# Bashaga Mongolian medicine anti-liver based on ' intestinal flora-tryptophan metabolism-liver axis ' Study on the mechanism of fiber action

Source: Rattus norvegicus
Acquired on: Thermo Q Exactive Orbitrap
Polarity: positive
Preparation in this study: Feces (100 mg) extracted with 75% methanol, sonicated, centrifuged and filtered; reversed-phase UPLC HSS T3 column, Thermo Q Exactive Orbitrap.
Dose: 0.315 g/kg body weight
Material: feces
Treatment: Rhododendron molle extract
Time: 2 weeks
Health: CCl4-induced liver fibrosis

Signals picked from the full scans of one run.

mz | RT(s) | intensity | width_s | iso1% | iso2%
169.1223 | 338 | 1.5e6 | 11 | - | -
357.2358 | 338 | 1.5e6 | 6 | - | -
163.1117 | 338 | 1.5e6 | 11 | - | -
211.1480 | 338 | 1.5e6 | 11 | - | -
145.1012 | 338 | 1.5e6 | 11 | - | -
125.9863 | 338 | 1.2e6 | 21 | - | -
177.1274 | 338 | 1.2e6 | 11 | - | -
151.1118 | 338 | 1.2e6 | 8 | - | -
173.1325 | 338 | 1.2e6 | 11 | - | -
315.2321 | 338 | 1.2e6 | 8 | - | -
229.1587 | 338 | 1.1e6 | 21 | - | -
398.3045 | 338 | 1.1e6 | 13 | - | -
459.3095 | 338 | 1.1e6 | 36 | - | -
109.1015 | 338 | 1.1e6 | 8 | - | -
455.3515 | 338 | 1.1e6 | 13 | - | -
273.2209 | 338 | 1.0e6 | 11 | - | -
515.3345 | 338 | 9.9e5 | 19 | - | -
495.3080 | 338 | 9.9e5 | 19 | - | -
801.5859 | 338 | 9.8e5 | 15 | - | -
467.3135 | 338 | 9.6e5 | 11 | - | -
513.3551 | 338 | 9.5e5 | 11 | - | -
443.2774 | 338 | 8.4e5 | 13 | - | -
451.2146 | 338 | 8.2e5 | 8 | - | -
517.3502 | 338 | 8.0e5 | 21 | - | -
241.1948 | 338 | 7.9e5 | 8 | - | -
839.5085 | 338 | 7.6e5 | 8 | - | -
205.1587 | 338 | 7.0e5 | 11 | - | -
255.2104 | 338 | 6.9e5 | 11 | - | -
273.1845 | 338 | 6.6e5 | 15 | - | -
563.3553 | 338 | 6.6e5 | 6 | - | -
493.3142 | 338 | 6.4e5 | 11 | - | -
481.2761 | 338 | 6.2e5 | 11 | - | -
475.3055 | 338 | 6.0e5 | 10 | - | -
531.3288 | 338 | 6.0e5 | 26 | - | -
157.1012 | 338 | 5.7e5 | 13 | - | -
171.1168 | 338 | 3.8e5 | 15 | - | -
153.0910 | 338 | 3.4e5 | 15 | - | -
525.3193 | 338 | 3.3e5 | 11 | - | -
471.2748 | 338 | 3.3e5 | 45 | - | -
543.3292 | 338 | 3.2e5 | 41 | - | -
259.2052 | 338 | 2.9e5 | 17 | - | -
165.0910 | 338 | 2.8e5 | 8 | - | -
838.5018 | 338 | 2.8e5 | 15 | - | -
191.1066 | 338 | 2.4e5 | 36 | - | -
151.0352 | 338 | 2.4e5 | 24 | - | -
167.0128 | 340 | 1.3e6 | 43 | - | -
457.2953 | 340 | 1.2e6 | 13 | - | -
263.2369 | 340 | 1.1e6 | 8 | - | -
299.2576 | 340 | 1.1e6 | 8 | - | -
343.3319 | 340 | 1.1e6 | 6 | - | -
223.1690 | 340 | 9.9e5 | 13 | - | -
513.3187 | 340 | 8.0e5 | 26 | - | -
533.3445 | 340 | 7.5e5 | 21 | - | -
117.0701 | 340 | 5.6e5 | 8 | - | -
435.3469 | 340 | 5.0e5 | 10 | - | -
527.3349 | 340 | 4.9e5 | 26 | - | -
679.4375 | 340 | 4.8e5 | 23 | - | -
444.3184 | 340 | 4.1e5 | 19 | - | -
319.1895 | 340 | 4.0e5 | 11 | - | -
527.2971 | 340 | 3.9e5 | 19 | - | -
158.1539 | 342 | 1.4e6 | 6 | - | -
445.3310 | 342 | 1.0e6 | 23 | - | -
156.1204 | 342 | 9.9e5 | 34 | - | -
162.0549 | 342 | 7.4e5 | 21 | - | -
328.2840 | 342 | 6.5e5 | 10 | - | -
464.3359 | 342 | 5.5e5 | 8 | - | -
311.2213 | 342 | 5.4e5 | 15 | - | -
137.0961 | 342 | 3.5e5 | 19 | - | -
272.2579 | 342 | 3.2e5 | 11 | - | -
403.2843 | 342 | 3.2e5 | 8 | - | -
496.3631 | 342 | 2.9e5 | 17 | - | -
317.2473 | 344 | 1.7e6 | 8 | - | -
177.1637 | 344 | 1.5e6 | 17 | - | -
393.3154 | 344 | 5.5e5 | 15 | - | -
102.5359 | 344 | 4.5e5 | 84 | - | -
208.0603 | 344 | 4.0e5 | 26 | - | -
399.2893 | 344 | 3.9e5 | 8 | - | -
635.3195 | 346 | 2.4e6 | 9 | 30 | -
330.2999 | 346 | 1.9e6 | 11 | - | -
432.3097 | 346 | 1.7e6 | 9 | - | -
305.1854 | 346 | 1.6e6 | 11 | 28 | -
593.3326 | 346 | 1.3e6 | 13 | 44 | -
315.1676 | 346 | 1.0e6 | 9 | - | -
293.1857 | 346 | 6.8e5 | 9 | - | -
120.0810 | 346 | 5.0e5 | 11 | - | -
309.2419 | 346 | 3.5e5 | 17 | - | -
405.2633 | 346 | 2.9e5 | 11 | - | -
446.2977 | 346 | 2.9e5 | 9 | - | -
751.3709 | 346 | 2.3e5 | 9 | - | -
317.2102 | 346 | 2.2e5 | 47 | - | -
286.2738 | 348 | 2.2e6 | 15 | - | -
488.3732 | 348 | 1.9e6 | 9 | 36 | -
470.3627 | 348 | 1.4e6 | 9 | - | -
225.1484 | 348 | 1.2e6 | 9 | - | -
387.2531 | 348 | 7.8e5 | 13 | - | -
263.2003 | 348 | 7.0e5 | 9 | - | -
615.3148 | 348 | 6.1e5 | 13 | - | -
463.3051 | 348 | 4.6e5 | 23 | - | -
245.1535 | 348 | 4.5e5 | 13 | - | -
755.4899 | 348 | 3.0e5 | 9 | - | -
641.3281 | 348 | 2.9e5 | 9 | - | -
558.3846 | 350 | 2.4e6 | 11 | 29 | -
522.3578 | 350 | 1.4e6 | 9 | 36 | -
258.2790 | 350 | 1.3e6 | 11 | - | -
432.3833 | 350 | 8.8e5 | 9 | - | -
422.3096 | 350 | 8.7e5 | 13 | - | -
240.2684 | 350 | 4.7e5 | 19 | - | -
463.2879 | 350 | 3.5e5 | 15 | - | -
541.3560 | 350 | 3.5e5 | 9 | - | -
746.4157 | 350 | 3.2e5 | 11 | - | -
343.2629 | 350 | 3.2e5 | 15 | - | -
516.3360 | 350 | 2.8e5 | 30 | - | -
281.2111 | 350 | 2.6e5 | 9 | - | -
155.9934 | 350 | 2.3e5 | 13 | - | -
413.2660 | 353 | 2.1e6 | 9 | 24 | -
327.2680 | 353 | 1.2e6 | 9 | - | -
470.2755 | 353 | 5.9e5 | 22 | - | -
395.3307 | 353 | 5.7e5 | 11 | - | -
466.3344 | 353 | 3.1e5 | 15 | - | -
563.3383 | 353 | 2.7e5 | 15 | - | -
353.2303 | 353 | 2.2e5 | 9 | - | -
443.2882 | 355 | 2.2e6 | 11 | 25 | -
483.3100 | 355 | 8.9e5 | 13 | - | -
351.3368 | 355 | 7.4e5 | 9 | - | -
345.2786 | 355 | 4.4e5 | 9 | - | -
367.2471 | 355 | 3.1e5 | 15 | - | -
199.9878 | 355 | 2.6e5 | 80 | - | -
284.3309 | 357 | 1.6e6 | 15 | 20 | -
396.3105 | 357 | 1.6e6 | 9 | - | -
277.1797 | 357 | 1.3e6 | 9 | - | -
256.1456 | 357 | 1.3e6 | 13 | 30 | -
262.1437 | 357 | 5.7e5 | 9 | - | -
455.2779 | 357 | 3.4e5 | 41 | - | -
557.3411 | 357 | 2.5e5 | 11 | - | -
351.2149 | 357 | 1.9e5 | 13 | - | -
556.3628 | 359 | 2.2e6 | 9 | 35 | -
439.3566 | 359 | 1.3e6 | 11 | 27 | -
369.3473 | 359 | 1.1e6 | 9 | - | -
107.0859 | 359 | 8.4e5 | 19 | - | -
538.3531 | 359 | 7.9e5 | 9 | 41 | -
405.3117 | 359 | 7.5e5 | 11 | - | -
411.2500 | 359 | 6.9e5 | 9 | 24 | -
399.2123 | 359 | 6.5e5 | 13 | - | -
132.0809 | 359 | 5.6e5 | 13 | - | -
421.3444 | 359 | 5.0e5 | 15 | - | -
447.3088 | 359 | 3.9e5 | 32 | - | -
333.2051 | 359 | 3.8e5 | 28 | - | -
537.3401 | 359 | 3.5e5 | 26 | - | -
569.3401 | 359 | 2.9e5 | 9 | - | -
263.1640 | 359 | 2.8e5 | 19 | - | -
401.2680 | 359 | 2.6e5 | 24 | - | -
660.4513 | 359 | 2.4e5 | 11 | - | -
486.2297 | 359 | 2.4e5 | 11 | - | -
337.2522 | 361 | 2.1e6 | 11 | 28 | 37
470.3330 | 361 | 7.4e5 | 15 | - | -
415.2110 | 361 | 6.0e5 | 9 | - | -
388.3056 | 361 | 4.8e5 | 19 | - | -
111.5221 | 361 | 4.6e5 | 30 | - | -
172.1695 | 361 | 4.1e5 | 11 | - | -
432.3195 | 361 | 4.0e5 | 26 | - | -
184.0030 | 361 | 3.7e5 | 24 | - | -
100.5104 | 361 | 3.5e5 | 86 | - | -
158.9614 | 361 | 3.4e5 | 69 | - | -
200.2468 | 361 | 3.0e5 | 30 | - | -
111.9848 | 361 | 2.6e5 | 28 | - | -
451.3197 | 361 | 2.5e5 | 22 | - | -
111.5411 | 361 | 2.2e5 | 19 | - | -
582.3420 | 363 | 1.9e6 | 9 | 30 | -
337.2350 | 363 | 1.6e6 | 11 | - | -
315.2526 | 363 | 1.5e6 | 9 | - | -
272.2945 | 363 | 1.4e6 | 15 | 21 | -
572.3636 | 363 | 1.3e6 | 15 | 31 | -
299.2578 | 363 | 1.2e6 | 11 | - | -
263.2369 | 363 | 1.2e6 | 11 | - | -
302.2909 | 363 | 1.1e6 | 13 | - | -
281.2473 | 363 | 7.7e5 | 11 | - | -
254.2842 | 363 | 5.7e5 | 13 | - | -
261.2211 | 363 | 5.6e5 | 9 | - | -
642.3684 | 363 | 3.9e5 | 26 | - | -
245.2261 | 363 | 3.4e5 | 7 | - | -
577.3178 | 363 | 3.3e5 | 11 | - | -
372.2613 | 363 | 2.5e5 | 17 | - | -
313.2735 | 363 | 2.3e5 | 13 | - | -
179.1430 | 363 | 2.2e5 | 28 | - | -
130.9665 | 363 | 2.1e5 | 22 | - | -
186.9810 | 363 | 2.1e5 | 32 | - | -
178.9907 | 363 | 2.1e5 | 17 | - | -
406.3427 | 366 | 1.4e6 | 9 | - | -
397.3101 | 366 | 1.3e6 | 28 | 33 | -
604.3238 | 366 | 6.1e5 | 11 | - | -
369.2782 | 366 | 5.4e5 | 24 | - | -
329.2474 | 366 | 4.9e5 | 9 | - | -
554.4313 | 366 | 4.2e5 | 15 | 48 | -
518.3840 | 366 | 4.1e5 | 19 | - | -
343.2991 | 366 | 3.3e5 | 13 | - | -
401.3046 | 366 | 3.3e5 | 15 | - | -
385.2381 | 366 | 3.2e5 | 13 | - | -
514.3508 | 366 | 3.0e5 | 11 | - | -
151.1118 | 366 | 2.8e5 | 22 | - | -
418.3393 | 366 | 2.7e5 | 24 | - | -
243.2106 | 368 | 2.3e6 | 11 | - | -
175.1481 | 368 | 1.3e6 | 17 | 14 | -
229.1949 | 368 | 1.1e6 | 13 | - | -
195.1380 | 368 | 1.1e6 | 13 | - | -
261.1847 | 368 | 1.0e6 | 15 | 20 | -
415.2821 | 368 | 1.0e6 | 11 | - | -
201.1637 | 368 | 9.5e5 | 17 | - | -
248.1482 | 368 | 9.0e5 | 17 | - | -
387.2892 | 368 | 8.7e5 | 9 | - | -
485.3250 | 368 | 7.9e5 | 20 | 38 | -
492.3527 | 368 | 7.2e5 | 9 | 32 | -
330.2636 | 368 | 6.8e5 | 17 | - | -
181.1222 | 368 | 6.2e5 | 15 | - | -
304.2995 | 368 | 6.0e5 | 9 | - | -
263.2004 | 368 | 5.6e5 | 15 | - | -
382.2431 | 368 | 5.1e5 | 13 | - | -
513.3187 | 368 | 4.7e5 | 17 | - | -
470.2351 | 368 | 4.2e5 | 9 | - | -
241.1949 | 368 | 2.7e5 | 13 | - | -
513.2999 | 368 | 2.6e5 | 11 | - | -
307.2627 | 368 | 2.5e5 | 22 | - | -
491.3361 | 368 | 2.2e5 | 73 | - | -
549.3756 | 368 | 2.2e5 | 28 | - | -
257.1898 | 368 | 2.1e5 | 13 | - | -
423.3617 | 370 | 1.5e6 | 11 | 29 | -
407.3306 | 370 | 1.5e6 | 15 | - | -
367.2990 | 370 | 9.8e5 | 9 | - | -
484.2751 | 370 | 8.8e5 | 11 | - | -
426.4052 | 370 | 8.1e5 | 11 | - | -
461.2716 | 370 | 3.8e5 | 9 | - | -
231.1743 | 370 | 3.3e5 | 20 | - | -
193.1588 | 370 | 3.2e5 | 20 | - | -
430.3399 | 370 | 2.5e5 | 13 | - | -
483.3441 | 372 | 2.4e6 | 9 | 34 | -
475.3401 | 372 | 2.0e6 | 13 | 38 | -
321.2574 | 372 | 2.0e6 | 15 | 26 | -
215.1794 | 372 | 1.6e6 | 17 | - | -
333.1669 | 372 | 1.5e6 | 6 | - | -
189.1637 | 372 | 1.2e6 | 17 | - | -
239.1429 | 372 | 1.2e6 | 15 | 37 | -
471.3098 | 372 | 1.1e6 | 20 | 31 | -
177.1638 | 372 | 9.8e5 | 13 | - | -
209.1172 | 372 | 9.1e5 | 9 | - | -
249.1848 | 372 | 8.7e5 | 15 | - | -
203.1794 | 372 | 8.5e5 | 15 | - | -
489.3199 | 372 | 8.0e5 | 11 | - | -
255.1225 | 372 | 7.9e5 | 9 | - | -
293.1744 | 372 | 6.1e5 | 6 | - | -
524.3715 | 372 | 6.0e5 | 9 | - | -
515.3350 | 372 | 5.4e5 | 15 | - | -
529.2715 | 372 | 5.4e5 | 17 | - | -
245.1534 | 372 | 4.2e5 | 17 | - | -
207.1743 | 372 | 3.9e5 | 24 | - | -
599.3915 | 372 | 3.6e5 | 9 | - | -
535.3241 | 372 | 3.3e5 | 24 | - | -
481.2928 | 372 | 3.0e5 | 13 | - | -
527.3339 | 372 | 2.8e5 | 26 | - | -
511.3036 | 372 | 2.7e5 | 11 | - | -
172.9564 | 372 | 2.5e5 | 30 | - | -
459.3828 | 372 | 2.1e5 | 13 | - | -
412.3290 | 372 | 2.1e5 | 69 | - | -
150.0267 | 372 | 2.1e5 | 82 | - | -
415.3203 | 374 | 2.3e6 | 26 | 30 | -
135.1169 | 374 | 2.0e6 | 11 | - | -
161.1325 | 374 | 1.3e6 | 20 | - | -
147.1168 | 374 | 1.2e6 | 17 | - | -
247.1691 | 374 | 1.1e6 | 11 | - | -
532.3678 | 374 | 1.1e6 | 11 | - | -
466.3349 | 374 | 1.1e6 | 9 | - | -
531.2728 | 374 | 9.9e5 | 17 | 35 | 54
237.1120 | 374 | 9.7e5 | 9 | - | -
207.1379 | 374 | 9.3e5 | 11 | - | -
223.1691 | 374 | 9.3e5 | 11 | - | -
133.1013 | 374 | 9.0e5 | 17 | - | -
488.2457 | 374 | 8.7e5 | 13 | - | -
839.5089 | 374 | 8.6e5 | 13 | 50 | -
823.5375 | 374 | 7.1e5 | 9 | - | -
219.1743 | 374 | 7.1e5 | 15 | - | -
497.3235 | 374 | 6.3e5 | 15 | 46 | -
395.3306 | 374 | 5.9e5 | 11 | - | -
530.4316 | 374 | 5.5e5 | 15 | - | -
237.1848 | 374 | 5.2e5 | 11 | - | -
490.2458 | 374 | 4.7e5 | 11 | - | -
410.2176 | 374 | 4.7e5 | 6 | - | -
243.1741 | 374 | 4.4e5 | 11 | - | -
369.2613 | 374 | 4.2e5 | 15 | - | -
528.2638 | 374 | 4.0e5 | 15 | - | -
447.2718 | 374 | 3.8e5 | 11 | - | -
446.3347 | 374 | 3.7e5 | 24 | - | -
663.4428 | 374 | 3.7e5 | 15 | - | -
175.1117 | 374 | 3.3e5 | 11 | - | -
518.2786 | 374 | 3.1e5 | 13 | - | -
191.1793 | 374 | 3.1e5 | 13 | - | -
225.1637 | 374 | 3.0e5 | 9 | - | -
716.3687 | 374 | 2.9e5 | 11 | - | -
229.1586 | 374 | 2.8e5 | 13 | - | -
499.3034 | 374 | 2.6e5 | 24 | - | -
283.2420 | 374 | 2.6e5 | 20 | - | -
185.1325 | 374 | 2.4e5 | 15 | - | -
517.3141 | 374 | 2.4e5 | 22 | - | -
516.3732 | 374 | 2.4e5 | 19 | - | -
529.3149 | 374 | 2.3e5 | 48 | - | -
502.3889 | 374 | 2.0e5 | 15 | - | -
466.3526 | 374 | 2.0e5 | 15 | - | -
418.3308 | 376 | 2.3e6 | 9 | 35 | -
453.3358 | 376 | 1.7e6 | 11 | 26 | -
550.4100 | 376 | 1.1e6 | 9 | - | -
266.2841 | 376 | 1.1e6 | 15 | - | -
471.3468 | 376 | 1.0e6 | 15 | 35 | -
401.2317 | 376 | 7.1e5 | 22 | - | -
461.3621 | 376 | 6.1e5 | 11 | - | -
441.2244 | 376 | 4.3e5 | 11 | - | -
503.3708 | 376 | 3.9e5 | 24 | - | -
205.1586 | 376 | 3.5e5 | 30 | - | -
540.3660 | 376 | 3.3e5 | 17 | - | -
489.3563 | 376 | 3.2e5 | 19 | - | -
435.3235 | 376 | 3.2e5 | 22 | - | -
519.3119 | 376 | 2.3e5 | 26 | - | -
561.3398 | 376 | 2.3e5 | 22 | - | -
497.2884 | 376 | 2.2e5 | 13 | - | -
335.2579 | 379 | 1.5e6 | 9 | - | -
598.3366 | 379 | 1.3e6 | 13 | - | -
620.3185 | 379 | 8.0e5 | 13 | - | -
344.3157 | 379 | 6.0e5 | 11 | - | -
399.2890 | 379 | 3.5e5 | 17 | - | -
213.1636 | 379 | 2.1e5 | 39 | - | -
307.2266 | 379 | 2.0e5 | 13 | - | -
573.3170 | 379 | 1.9e5 | 9 | - | -
427.3540 | 381 | 1.6e6 | 17 | 25 | -
449.3359 | 381 | 1.3e6 | 9 | 30 | -
469.3307 | 381 | 9.9e5 | 11 | - | -
387.1927 | 381 | 9.8e5 | 9 | - | -
528.3165 | 381 | 3.9e5 | 30 | - | -
325.2521 | 381 | 3.5e5 | 11 | - | -
370.2950 | 381 | 2.9e5 | 11 | - | -
336.2378 | 381 | 2.1e5 | 50 | - | -
498.2433 | 383 | 2.5e6 | 9 | - | -
421.3177 | 383 | 2.4e6 | 9 | 25 | -
582.3420 | 383 | 2.1e6 | 11 | 31 | -
427.3205 | 383 | 1.8e6 | 13 | 39 | -
706.5970 | 383 | 1.7e6 | 6 | - | -
454.2922 | 383 | 1.2e6 | 9 | - | -
575.4889 | 383 | 9.0e5 | 9 | 30 | -
429.2399 | 383 | 8.0e5 | 9 | - | -
327.2680 | 383 | 7.4e5 | 9 | - | -
616.4257 | 383 | 7.2e5 | 13 | 37 | -
486.2297 | 383 | 6.5e5 | 6 | - | -
247.1405 | 383 | 6.4e5 | 6 | - | -
505.4109 | 383 | 6.0e5 | 9 | - | -
289.1795 | 383 | 5.6e5 | 11 | - | -
488.2303 | 383 | 5.0e5 | 6 | - | -
267.6538 | 383 | 5.0e5 | 6 | - | -
192.0654 | 383 | 4.7e5 | 15 | - | -
255.1269 | 383 | 3.7e5 | 9 | - | -
200.2273 | 383 | 3.4e5 | 45 | - | -
451.3202 | 383 | 2.9e5 | 9 | - | -
111.0395 | 385 | 1.7e6 | 158 | - | -
346.3314 | 385 | 9.8e5 | 11 | - | -
146.0600 | 385 | 8.6e5 | 13 | - | -
527.3840 | 385 | 5.2e5 | 9 | - | -
353.2472 | 385 | 4.6e5 | 11 | - | -
351.2527 | 385 | 2.1e5 | 24 | - | -
162.0549 | 387 | 1.7e6 | 15 | - | -
305.2109 | 387 | 1.3e6 | 9 | - | -
208.0603 | 387 | 1.2e6 | 15 | - | -
452.4207 | 387 | 8.9e5 | 13 | - | -
122.5473 | 387 | 7.1e5 | 86 | - | -
580.3263 | 387 | 5.4e5 | 13 | - | -
457.2542 | 387 | 4.0e5 | 19 | 26 | -
389.3159 | 387 | 4.0e5 | 9 | - | -
161.0961 | 387 | 2.4e5 | 9 | - | -
112.5195 | 387 | 1.9e5 | 22 | - | -
437.1933 | 389 | 1.5e6 | 11 | 23 | -
110.5220 | 389 | 1.0e6 | 9 | - | -
432.2378 | 389 | 8.4e5 | 6 | - | -
374.3625 | 389 | 7.4e5 | 6 | - | -
152.9949 | 389 | 6.5e5 | 28 | - | -
109.5220 | 389 | 5.0e5 | 46 | - | -
138.9953 | 389 | 4.9e5 | 13 | - | -
460.2688 | 389 | 4.8e5 | 9 | - | -
401.3047 | 389 | 3.4e5 | 11 | - | -
190.0499 | 389 | 3.4e5 | 43 | - | -
195.9935 | 389 | 2.7e5 | 48 | - | -
518.3239 | 389 | 2.2e5 | 19 | - | -
431.3522 | 389 | 2.1e5 | 33 | - | -
337.2347 | 391 | 2.2e6 | 17 | 19 | -
295.2266 | 391 | 1.9e6 | 28 | 21 | -
319.1902 | 391 | 4.6e5 | 9 | - | -
165.0911 | 391 | 4.5e5 | 17 | - | -
320.2947 | 391 | 2.2e5 | 9 | - | -
390.3210 | 394 | 1.4e6 | 15 | 23 | -
389.2683 | 394 | 1.2e6 | 11 | 26 | -
499.3393 | 394 | 6.7e5 | 15 | - | -
323.2577 | 394 | 4.6e5 | 17 | - | -
225.1849 | 394 | 2.7e5 | 13 | - | -
352.2506 | 394 | 2.0e5 | 15 | - | -
371.2579 | 396 | 1.7e6 | 9 | 27 | -
445.3041 | 396 | 1.2e6 | 15 | 26 | -
630.4051 | 396 | 9.5e5 | 11 | 32 | -
268.2998 | 396 | 7.7e5 | 11 | - | -
